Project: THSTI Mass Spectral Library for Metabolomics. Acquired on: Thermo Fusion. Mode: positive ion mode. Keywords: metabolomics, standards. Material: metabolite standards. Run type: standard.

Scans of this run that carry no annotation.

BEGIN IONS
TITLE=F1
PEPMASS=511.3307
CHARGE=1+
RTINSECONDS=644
90.9768 6
158.9642 2
185.0122 35
203.0228 100
217.0382 8
220.9342 3
221.0334 27
325.1687 27
343.1794 85
344.1825 5
357.1952 5
361.1899 8
END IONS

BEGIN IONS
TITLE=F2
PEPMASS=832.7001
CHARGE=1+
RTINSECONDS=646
90.9773 5
158.9647 2
220.9361 8
288.9224 28
360.2996 3
360.3239 100
361.3296 8
406.3294 49
407.3354 3
449.3624 3
END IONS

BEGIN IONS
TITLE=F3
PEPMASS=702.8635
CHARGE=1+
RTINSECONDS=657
90.9775 48
97.9533 4
100.0775 4
125.0883 5
144.0637 5
158.9642 61
220.9359 6
226.9516 100
262.7172 5
264.1054 4
288.9243 8
385.7077 5
578.2250 5
END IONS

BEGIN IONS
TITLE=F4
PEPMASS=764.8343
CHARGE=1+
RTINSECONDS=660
56.9041 3
64.0949 3
90.9770 26
107.1250 4
138.8376 4
150.8428 4
157.8841 3
158.9657 5
220.9346 42
226.9535 4
231.1130 4
248.3105 4
288.9222 100
385.7899 4
385.8190 4
395.9345 3
640.1451 4
745.7499 3
END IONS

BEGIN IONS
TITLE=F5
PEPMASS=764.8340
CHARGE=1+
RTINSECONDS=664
68.0202 4
81.8859 4
89.0875 4
90.9774 24
146.1623 4
158.9651 7
177.9245 5
186.7727 4
220.9347 43
226.9520 4
288.9221 100
740.6730 4
END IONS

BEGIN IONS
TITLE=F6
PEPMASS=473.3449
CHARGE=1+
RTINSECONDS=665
90.9772 1
175.8036 1
179.9321 1
473.3452 100
END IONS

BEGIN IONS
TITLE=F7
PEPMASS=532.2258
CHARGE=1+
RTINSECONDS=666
90.9771 6
95.0862 8
131.8503 5
181.1079 7
203.0220 5
275.9067 6
297.1572 5
358.3080 100
359.3142 8
360.3270 21
376.3205 8
END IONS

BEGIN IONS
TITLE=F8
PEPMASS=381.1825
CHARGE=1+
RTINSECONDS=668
90.9774 100
129.0025 26
146.9133 26
158.0151 21
223.9974 24
242.1075 22
262.9615 25
END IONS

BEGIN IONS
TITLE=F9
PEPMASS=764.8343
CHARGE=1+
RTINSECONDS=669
82.9267 4
90.9774 19
125.0423 3
158.9653 4
220.9346 30
226.9534 4
288.9221 100
351.1371 3
385.8272 5
648.0233 4
695.3678 4
END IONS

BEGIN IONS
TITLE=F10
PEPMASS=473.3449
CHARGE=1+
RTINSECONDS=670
58.9888 1
63.9137 2
90.9774 3
112.9315 2
148.0907 2
258.0608 2
259.8973 2
343.1318 2
370.6676 2
385.3878 2
433.0948 2
434.3152 2
473.3455 100
END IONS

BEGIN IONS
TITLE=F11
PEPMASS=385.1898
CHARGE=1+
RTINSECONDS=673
52.9411 5
56.9436 5
71.9708 5
97.1017 8
132.8620 4
185.0132 9
199.0294 23
203.0231 7
203.8746 5
217.0385 100
235.0507 33
264.3206 6
300.8425 6
END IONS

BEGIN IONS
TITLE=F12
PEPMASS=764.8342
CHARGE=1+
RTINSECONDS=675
64.0365 4
90.9774 19
93.1100 3
113.0997 3
158.9652 6
189.8264 3
220.9347 36
288.9221 100
308.2270 4
385.7371 4
385.7663 4
406.2935 4
455.3248 4
528.2131 4
613.3380 4
617.1214 5
655.6652 3
END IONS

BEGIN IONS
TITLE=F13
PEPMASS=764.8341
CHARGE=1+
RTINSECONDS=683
90.9775 20
99.9857 4
198.0867 3
220.9345 38
226.9533 5
260.7422 4
288.9221 100
385.9373 4
698.2580 4
END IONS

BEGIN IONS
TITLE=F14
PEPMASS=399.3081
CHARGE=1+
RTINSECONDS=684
75.9660 1
90.9772 1
166.0873 1
217.1058 1
305.7507 1
339.2240 1
386.1900 1
391.3028 1
399.3084 100
END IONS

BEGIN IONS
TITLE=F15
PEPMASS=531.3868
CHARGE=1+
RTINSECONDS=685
59.0426 3
129.8751 1
299.0759 1
385.7157 1
393.7644 1
491.0398 1
531.3871 100
END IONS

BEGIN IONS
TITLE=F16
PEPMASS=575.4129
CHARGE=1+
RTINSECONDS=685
63.9344 4
90.9773 2
100.8632 1
228.8540 1
339.2575 1
468.0343 1
478.5501 1
575.4136 100
END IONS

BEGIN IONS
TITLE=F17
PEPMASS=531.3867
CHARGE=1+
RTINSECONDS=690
59.0426 3
72.8917 1
80.9485 1
86.0485 1
94.9892 1
109.9350 1
122.8745 1
204.9695 1
334.3156 1
334.8836 1
338.8271 1
356.9178 1
366.9055 1
385.8028 1
461.4981 1
531.3871 100
END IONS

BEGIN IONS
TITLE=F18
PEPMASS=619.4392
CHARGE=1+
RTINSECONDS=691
51.9369 1
90.9769 3
128.9191 1
191.1051 2
220.9350 6
228.0221 1
288.9229 3
346.1595 2
386.0023 1
386.0418 1
405.7309 1
442.0941 1
619.4399 100
END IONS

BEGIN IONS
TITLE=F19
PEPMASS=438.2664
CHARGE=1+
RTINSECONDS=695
90.9773 14
172.0065 13
186.0226 43
200.0384 10
282.9910 7
283.7270 8
378.3217 100
379.3270 7
386.2906 7
388.2338 9
396.3329 73
397.3366 7
406.2442 8
406.3167 46
408.2602 36
410.2718 66
410.3519 8
411.2744 10
END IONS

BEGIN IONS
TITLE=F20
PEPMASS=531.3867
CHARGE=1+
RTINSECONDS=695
59.0427 3
130.1004 3
162.1179 2
180.8235 3
285.1471 3
309.7324 3
386.0983 3
386.1960 3
418.8267 3
439.9029 3
497.9972 2
524.0717 3
531.3876 100
END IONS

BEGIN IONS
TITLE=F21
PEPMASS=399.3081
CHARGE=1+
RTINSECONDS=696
52.0692 4
80.9485 7
313.3748 5
321.2130 21
339.2220 15
344.8094 5
365.4357 6
399.3087 100
END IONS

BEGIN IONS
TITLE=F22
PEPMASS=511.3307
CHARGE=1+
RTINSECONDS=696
66.8897 5
90.9774 34
136.9573 6
139.0064 7
166.0246 9
185.0138 33
203.0230 75
220.9364 26
221.0343 23
260.0485 7
317.1791 6
325.1710 14
332.3497 6
343.1791 100
361.1945 8
371.3314 7
386.1035 7
447.0827 7
END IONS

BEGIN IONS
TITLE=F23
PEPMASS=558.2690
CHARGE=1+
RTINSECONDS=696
90.9769 100
121.0281 5
220.9352 9
252.8990 6
303.8934 6
386.1588 9
394.3031 7
517.2492 6
END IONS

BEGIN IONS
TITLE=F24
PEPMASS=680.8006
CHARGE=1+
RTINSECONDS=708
67.0477 46
73.9258 48
77.8989 48
78.9182 42
88.0278 45
90.9772 100
102.1100 51
183.2351 49
220.9359 92
257.1170 47
315.6874 53
385.8752 43
385.9099 56
402.3413 53
460.8345 50
487.2058 49
542.0707 49
548.5921 53
END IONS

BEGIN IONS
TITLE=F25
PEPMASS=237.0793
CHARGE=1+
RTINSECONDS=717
84.9603 77
148.8997 24
159.9386 20
187.0055 22
223.0653 100
237.0814 25
END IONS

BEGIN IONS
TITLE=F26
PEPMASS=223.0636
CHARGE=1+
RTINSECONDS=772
69.0276 81
94.9188 75
95.0861 96
118.9437 97
201.2545 90
221.2477 100
END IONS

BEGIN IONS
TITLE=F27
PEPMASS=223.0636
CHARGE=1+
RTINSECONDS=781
101.9771 88
105.8826 87
111.0120 77
209.0129 100
END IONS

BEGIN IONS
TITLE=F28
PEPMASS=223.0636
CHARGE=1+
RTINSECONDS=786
67.1181 37
75.0009 41
80.9476 40
89.6137 40
95.6465 38
96.7644 36
101.9397 37
122.2413 43
173.5186 68
173.5264 100
END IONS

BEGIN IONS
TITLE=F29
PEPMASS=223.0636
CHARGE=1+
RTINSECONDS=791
90.0051 68
91.8701 70
112.0800 74
123.0995 76
139.9289 70
196.9214 72
209.0131 100
END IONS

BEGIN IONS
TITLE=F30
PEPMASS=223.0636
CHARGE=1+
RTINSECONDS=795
92.9274 55
118.8685 57
201.7934 53
201.8654 63
209.0128 100
214.1376 72
END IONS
